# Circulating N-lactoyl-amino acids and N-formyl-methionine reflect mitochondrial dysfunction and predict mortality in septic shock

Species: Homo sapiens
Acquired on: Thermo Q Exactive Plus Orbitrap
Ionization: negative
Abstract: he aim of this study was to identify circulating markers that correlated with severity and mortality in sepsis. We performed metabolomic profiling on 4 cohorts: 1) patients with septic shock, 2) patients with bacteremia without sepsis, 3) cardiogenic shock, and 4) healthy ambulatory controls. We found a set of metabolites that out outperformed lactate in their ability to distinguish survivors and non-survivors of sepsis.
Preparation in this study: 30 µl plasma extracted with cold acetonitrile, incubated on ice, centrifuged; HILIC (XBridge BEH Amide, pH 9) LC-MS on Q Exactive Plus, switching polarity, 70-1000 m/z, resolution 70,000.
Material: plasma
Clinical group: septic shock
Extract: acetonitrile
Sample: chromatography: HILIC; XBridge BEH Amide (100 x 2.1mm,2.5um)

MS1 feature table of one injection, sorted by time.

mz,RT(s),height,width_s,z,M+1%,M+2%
233.924,864,1.6e5,99,-,-,-
192.911,864,1.4e5,242,-,-,-
391.289,864,9.0e4,8,1,23,-
273.883,864,8.2e4,229,-,-,-
336.964,864,7.0e4,54,-,-,-
228.004,864,6.8e4,85,-,-,-
305.927,864,4.5e4,61,-,-,-
358.946,864,3.5e4,51,-,-,-
292.946,865,3.1e5,104,-,-,-
233.978,865,1.1e5,119,-,-,-
257.016,865,1.1e5,60,-,-,-
313.065,865,7.1e4,28,-,-,-
262.955,865,7.1e4,56,-,-,-
172.950,865,7.0e4,25,-,-,-
229.002,865,5.2e4,68,-,-,-
293.945,865,4.6e4,94,-,-,-
330.990,865,3.5e4,44,-,-,-
294.943,865,3.2e4,49,-,-,-
118.918,865,3.1e4,32,-,-,-
181.009,866,3.9e5,56,1,6,-
246.981,866,1.6e5,53,-,-,-
167.983,866,1.3e5,70,-,-,-
168.981,866,8.4e4,69,-,-,-
156.005,866,5.2e4,154,-,-,-
214.969,866,4.2e4,98,-,-,-
306.925,866,3.0e4,61,-,-,-
285.989,867,1.2e5,52,-,-,-
172.966,870,6.5e4,100,-,-,-
172.964,870,5.3e4,79,-,-,-
328.984,870,4.7e4,26,-,-,-
189.089,871,4.3e4,16,-,-,-
286.974,873,4.6e4,28,-,-,-
302.948,873,2.8e4,54,-,-,-
330.956,873,2.8e4,65,-,-,-
74.025,874,6.0e4,10,-,-,-
248.987,879,1.0e5,54,-,-,-
313.053,880,9.8e4,39,-,-,-
268.998,880,3.9e4,48,-,-,-
173.957,882,9.3e5,99,1,15,4
293.891,882,6.7e4,75,-,-,-
316.927,882,2.8e4,52,-,-,-
174.955,883,6.3e5,111,-,-,-
370.869,883,1.1e5,95,1,24,18
311.902,883,1.0e5,85,-,-,-
334.938,883,8.4e4,53,-,-,-
172.951,883,6.9e4,38,-,-,-
348.935,883,6.8e4,45,1,27,-
374.328,883,5.8e4,9,-,-,-
74.025,883,5.8e4,6,-,-,-
184.994,883,5.4e4,67,-,-,-
381.977,883,5.2e4,54,-,-,-
316.982,883,4.3e4,60,-,-,-
374.895,883,3.0e4,48,-,-,-
338.964,883,2.9e4,57,-,-,-
376.307,883,2.7e4,6,-,-,-
310.902,884,5.0e5,82,-,-,-
335.902,884,1.3e5,45,-,-,-
312.899,884,6.6e4,77,-,-,-
360.935,884,5.2e4,42,-,-,-
474.842,884,3.7e4,27,-,-,-
156.944,886,7.7e4,88,-,-,-
395.993,886,2.8e4,53,-,-,-
292.892,887,3.2e5,73,-,-,-
414.876,887,4.3e4,31,-,-,-
267.054,887,2.7e4,40,-,-,-
172.882,887,2.6e4,5,-,-,-
329.030,888,3.3e5,5,-,-,-
313.065,888,2.4e5,5,-,-,-
96.960,888,2.0e5,28,-,-,-
164.012,888,1.9e5,5,-,-,-
351.012,888,1.4e5,5,-,-,-
167.021,888,9.9e4,6,-,-,-
122.025,888,7.1e4,64,-,-,-
123.902,888,4.1e4,69,-,-,-
197.994,889,1.4e5,60,1,15,-
74.025,889,6.7e4,12,-,-,-
246.958,889,4.2e4,140,-,-,-
336.899,891,4.6e5,49,1,22,-
254.961,891,3.6e5,56,-,-,-
256.961,891,2.1e5,56,-,-,-
221.031,891,1.6e5,61,-,-,-
155.947,891,1.3e5,82,-,-,-
234.922,891,1.1e5,100,-,-,-
270.935,891,6.6e4,58,-,-,-
178.984,891,5.2e4,60,-,-,-
396.865,891,4.7e4,31,-,-,-
294.888,891,4.7e4,58,-,-,-
196.984,891,4.2e4,51,-,-,-
270.957,891,2.6e4,55,-,-,-
287.911,892,5.7e4,124,-,-,-
352.937,892,3.2e4,54,-,-,-
255.960,893,3.6e4,54,-,-,-
136.936,895,4.5e4,77,-,-,-
268.901,895,3.0e4,116,-,-,-
257.960,896,3.6e4,57,-,-,-
198.991,897,1.0e5,60,-,-,-
440.885,897,4.2e4,45,-,-,-
292.917,897,2.7e4,23,-,-,-
276.943,898,6.2e4,52,-,-,-
278.997,898,4.8e4,52,-,-,-
